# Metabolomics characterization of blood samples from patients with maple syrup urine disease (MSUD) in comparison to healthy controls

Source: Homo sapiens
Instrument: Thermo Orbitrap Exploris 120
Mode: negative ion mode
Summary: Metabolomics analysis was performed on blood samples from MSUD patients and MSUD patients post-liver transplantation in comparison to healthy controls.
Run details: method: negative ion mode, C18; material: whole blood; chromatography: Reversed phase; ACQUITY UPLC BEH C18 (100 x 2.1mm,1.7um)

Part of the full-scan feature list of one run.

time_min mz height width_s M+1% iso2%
0.01 300.8316 3.4e6 1 - -
0.01 207.9181 2.8e6 1 - -
0.01 196.8938 2.2e6 1 - -
0.01 324.8344 1.8e6 1 - -
0.01 144.9424 1.5e6 1 - -
0.01 199.8863 1.4e6 1 - -
0.01 105.9348 1.4e6 1 - -
0.01 136.8623 1.4e6 2 - -
0.01 450.8385 1.3e6 1 - -
0.01 87.9242 1.1e6 1 - -
0.01 191.9278 1.0e6 1 - -
0.01 106.9427 9.2e5 1 - -
0.01 104.9270 9.1e5 1 - -
0.01 153.8991 7.2e5 1 - -
0.01 147.9382 5.5e5 1 - -
0.01 94.9160 5.0e5 1 - -
0.02 334.8632 3.2e6 1 - -
0.02 288.8062 2.9e6 1 - -
0.02 338.8586 2.8e6 1 - -
0.02 231.9313 2.1e6 2 - -
0.02 307.8558 1.2e6 1 - -
0.02 240.9105 7.8e5 2 - -
0.02 325.8327 7.8e5 1 - -
0.02 194.9237 7.6e5 1 - -
0.02 119.9141 6.2e5 1 - -
0.02 242.8004 4.9e5 1 - -
0.02 163.9280 4.3e5 1 - -
0.02 290.8030 2.0e6 1 - -
0.02 440.8097 8.2e5 2 - -
0.02 321.8987 3.6e5 1 - -
0.03 308.7692 3.1e6 2 - -
0.03 214.8795 1.3e6 2 - -
0.03 221.9024 5.7e5 6 - -
0.03 430.7809 3.6e5 2 - -
0.03 186.9333 3.3e5 2 - -
0.03 158.8459 1.6e6 2 - -
0.03 191.8545 1.2e6 1 - -
0.03 185.8650 6.7e5 1 - -
0.03 91.0193 5.7e5 3 - -
0.03 296.7434 5.7e5 1 - -
0.03 284.8510 6.1e5 2 16 -
0.04 90.9863 6.4e5 3 - -
0.05 125.8721 5.9e5 12 - -
0.05 219.8450 3.7e5 8 - -
0.05 127.8693 3.7e5 10 - -
0.05 265.8509 3.6e5 22 - -
0.06 217.8651 2.0e6 23 - -
0.06 157.8621 1.8e6 23 - -
0.06 159.8592 1.2e6 23 - -
0.06 211.8303 4.4e5 11 - -
0.06 181.8380 3.7e5 22 - -
0.06 208.8362 3.4e5 3 - -
0.06 219.8621 3.2e5 7 - -
0.06 215.8680 3.0e6 23 - -
0.06 187.8729 1.2e6 23 - -
0.06 203.8438 8.4e5 19 - -
0.06 223.8484 7.2e5 22 17 -
0.06 221.8513 6.9e5 22 - -
0.06 161.8490 4.6e5 12 - -
0.06 203.7985 3.8e5 17 - -
0.07 118.9259 1.4e6 2 - -
0.07 163.8461 4.1e5 9 - -
0.07 579.0261 3.3e5 22 - -
0.07 290.8536 4.3e5 5 19 -
0.08 112.9846 3.1e6 4 - -
0.08 193.8149 2.0e6 22 - -
0.09 222.8768 4.3e5 6 - -
0.09 134.8937 2.4e6 8 - -
0.09 135.8938 3.2e5 6 - -
0.09 162.8415 3.1e5 4 - -
0.10 114.9330 3.1e6 7 - -
0.10 153.8677 2.2e6 8 - -
0.10 99.9247 1.8e6 8 - -
0.10 216.8533 1.8e6 6 - -
0.10 155.8646 1.3e6 7 - -
0.10 230.9085 1.2e6 7 22 16
0.10 119.9065 4.7e5 7 - -
0.10 98.9548 3.8e5 23 - -
0.10 163.8965 3.3e6 9 - -
0.10 173.9254 2.2e6 8 - -
0.10 118.9258 1.8e6 2 6 -
0.10 220.8796 8.9e5 8 26 -
0.10 132.9225 8.4e5 8 - -
0.10 174.8864 7.1e5 8 - -
0.10 439.6834 5.1e5 18 - -
0.10 164.8388 3.5e5 7 - -
0.10 210.8507 3.7e5 8 - -
0.10 154.8679 3.0e5 5 - -
0.10 208.8245 2.9e5 6 - -
0.11 207.9307 2.0e6 20 - -
0.11 225.8969 8.1e5 23 - -
0.11 217.8536 4.0e5 5 - -
0.11 174.8738 3.5e5 7 - -
0.11 261.8508 3.5e5 6 - -
0.11 297.7330 3.4e5 4 - -
0.11 256.8460 3.3e5 5 - -
0.11 184.9153 3.3e5 8 - -
0.11 194.9052 3.2e5 6 - -
0.11 136.8907 7.9e5 8 - -
0.12 100.9325 1.0e6 8 - -
0.12 241.7930 3.4e5 5 - -
0.12 443.6774 3.2e5 19 - -
0.12 212.8479 3.0e5 8 - -
0.12 235.9258 1.1e6 20 - -
0.12 164.8968 4.3e5 7 - -
0.13 144.9225 1.5e6 8 - -
0.13 165.8936 1.1e6 7 - -
0.14 130.9826 1.1e6 11 - -
0.14 116.9046 6.9e5 1 - -
0.14 441.6804 5.1e5 19 - -
0.14 197.7557 4.0e5 2 - -
0.14 195.7594 3.0e5 2 - -
0.15 197.9018 9.8e5 23 - -
0.16 199.8987 4.1e5 20 - -
0.17 274.9562 3.0e5 11 - -
0.18 116.9047 4.4e5 3 - -
0.18 197.7574 3.1e5 2 - -
0.18 118.9258 8.5e5 2 - -
0.19 197.7550 3.1e5 7 - -
0.20 102.9557 1.4e6 11 - -
0.20 92.9268 1.2e6 10 - -
0.20 90.0267 6.2e5 23 - -
0.23 117.9276 2.5e6 2 - -
0.23 80.9738 1.4e6 4 - -
0.23 102.9557 1.4e6 3 - -
0.25 117.9279 2.2e6 2 - -
0.26 198.9358 3.0e5 23 - -
0.30 185.8741 2.9e5 22 - -
0.30 91.0190 6.2e5 2 - -
0.30 132.8854 3.1e5 14 - -
0.32 80.9738 1.5e6 5 - -
0.32 90.9861 6.4e5 2 - -
0.32 174.9553 1.9e6 22 - -
0.32 94.9240 1.0e6 21 - -
0.32 119.9459 3.5e5 13 - -
0.33 164.9265 9.7e5 21 - -
0.33 166.9235 3.5e5 17 - -
0.34 96.9686 1.1e6 2 - -
0.34 156.8946 3.5e5 16 - -
0.35 80.9738 1.3e6 5 - -
0.35 154.8976 4.4e5 16 - -
0.37 128.8911 7.6e5 17 - -
0.37 130.8883 7.3e5 18 15 35
0.37 155.9102 3.0e5 17 - -
0.37 197.7561 3.0e5 4 - -
0.38 130.0864 1.2e6 8 - -
0.38 288.9364 3.7e5 3 - -
0.38 167.9363 3.0e5 2 - -
0.39 142.9144 9.0e5 3 - -
0.39 259.8161 5.6e5 3 - -
0.39 275.9059 5.5e5 2 - -
0.39 197.8583 3.4e5 2 - -
0.39 130.9826 3.8e6 1 - -
0.39 257.8190 1.6e6 3 - -
0.39 255.8220 1.5e6 5 - -
0.39 230.9085 7.3e5 2 - -
0.39 165.9391 6.3e5 2 - -
0.39 244.8695 5.8e5 2 19 44
0.39 164.9342 5.4e5 2 - -
0.39 242.8722 4.4e5 2 25 -
0.39 366.8812 3.9e5 1 - -
0.39 265.8773 3.7e5 2 - -
0.39 500.9186 3.3e5 2 - -
0.40 252.9011 3.3e6 2 23 88
0.40 153.8677 1.9e6 2 - -
0.40 386.9389 1.8e6 2 - -
0.40 149.9496 1.8e6 3 10 33
0.40 120.9538 1.6e6 3 16 45
0.40 175.9680 1.1e6 2 13 -
0.40 376.9101 1.0e6 1 - -
0.40 256.8956 1.0e6 2 16 -
0.40 110.9250 9.5e5 2 15 62
0.40 387.9401 8.4e5 2 - -
0.40 378.9069 7.9e5 1 - -
0.40 388.9361 7.6e5 2 29 -
0.40 279.9202 7.5e5 2 - -
0.40 152.9435 7.5e5 2 - -
0.40 266.9246 7.4e5 2 - -
0.40 189.8700 7.2e5 23 - -
0.40 377.9110 4.9e5 1 - -
0.40 368.8781 4.0e5 1 - -
0.40 224.9060 3.3e5 2 - -
0.40 170.8325 2.7e6 1 - -
0.40 168.8355 1.8e6 1 - -
0.40 172.8294 1.3e6 1 - -
0.40 289.9489 8.9e5 2 33 18
0.40 234.9348 8.9e5 2 24 66
0.40 174.8280 7.1e5 1 - -
0.40 330.9173 6.4e5 1 - -
0.40 426.9313 3.9e5 1 - -
0.40 104.9588 3.8e5 3 - -
0.40 92.9588 3.3e5 2 - -
0.40 206.9079 3.3e5 3 - -
0.41 216.9367 3.3e6 1 11 44
0.41 408.9333 1.9e6 1 29 -
0.41 144.9226 1.8e6 1 - -
0.41 340.9460 1.5e6 2 27 26
0.41 244.9637 1.2e6 2 24 47
0.41 100.9326 1.0e6 1 - -
0.41 114.9877 8.7e5 3 16 -
